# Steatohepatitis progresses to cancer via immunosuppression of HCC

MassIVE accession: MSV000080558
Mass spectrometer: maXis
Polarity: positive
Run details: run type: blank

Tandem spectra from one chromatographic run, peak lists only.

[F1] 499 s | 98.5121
(87.005,100%)
(96.010,43%)
(78.001,24%)
(88.009,21%)
(90.947,6%)

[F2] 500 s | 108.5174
(87.005,100%)
(98.014,92%)
(78.001,54%)
(96.006,29%)

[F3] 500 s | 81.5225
(79.018,100%)
(79.518,18%)
(76.515,9%)

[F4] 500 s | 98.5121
(96.010,100%)
(87.004,77%)
(97.010,37%)
(78.000,34%)
(79.000,22%)
(86.006,21%)
(81.959,18%)

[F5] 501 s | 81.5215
(79.019,100%)
(76.516,21%)
(79.099,10%)
(79.082,10%)
(79.276,8%)

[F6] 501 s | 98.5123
(87.005,100%)
(96.010,59%)
(78.001,25%)
(88.024,17%)

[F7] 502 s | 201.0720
(201.074,100%)
(160.116,15%)
(123.999,13%)
(118.968,12%)
(161.098,12%)
(177.955,12%)
(177.995,11%)
(196.970,10%)
(168.993,9%)
(136.955,9%)
(178.964,9%)
(131.022,8%)
(149.092,8%)
(130.064,8%)
(134.995,7%)
(139.984,7%)
(180.982,7%)
(159.007,7%)
(127.054,6%)
(193.022,6%)
(144.919,4%)

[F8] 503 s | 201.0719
(201.073,100%)
(178.976,13%)
(176.973,12%)
(133.973,10%)
(177.973,9%)
(116.989,9%)
(118.965,9%)
(86.095,8%)
(137.955,8%)
(159.998,7%)
(152.971,7%)
(165.105,7%)
(159.943,6%)
(154.966,5%)
(195.967,5%)

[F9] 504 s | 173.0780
(173.076,100%)
(131.929,15%)
(149.940,13%)
(119.954,7%)
(103.957,5%)
(157.043,5%)
(155.981,4%)
(168.985,4%)
(150.059,4%)
(154.963,4%)
(132.885,3%)

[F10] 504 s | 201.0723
(201.073,100%)
(177.960,12%)
(137.965,10%)
(126.132,9%)
(158.945,9%)
(177.078,8%)
(137.857,7%)
(87.031,7%)
(100.068,7%)
(118.941,6%)
(136.942,6%)
(136.928,6%)
(195.014,6%)
(114.955,6%)
(116.972,6%)
(134.990,5%)
(165.981,5%)

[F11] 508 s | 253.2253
(253.224,100%)
(141.129,16%)
(241.008,12%)
(198.173,11%)
(144.983,11%)
(226.120,10%)
(113.031,10%)
(217.202,9%)
(230.876,9%)
(104.105,9%)
(95.009,8%)
(117.961,8%)
(171.115,8%)
(179.006,8%)
(221.056,8%)
(228.943,8%)
(152.979,7%)
(249.304,7%)
(174.896,7%)
(213.084,7%)
(231.899,7%)
(132.983,6%)

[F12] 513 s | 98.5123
(87.004,100%)
(88.005,62%)
(96.009,56%)
(90.950,35%)
(77.999,27%)
(97.008,26%)
(95.952,20%)
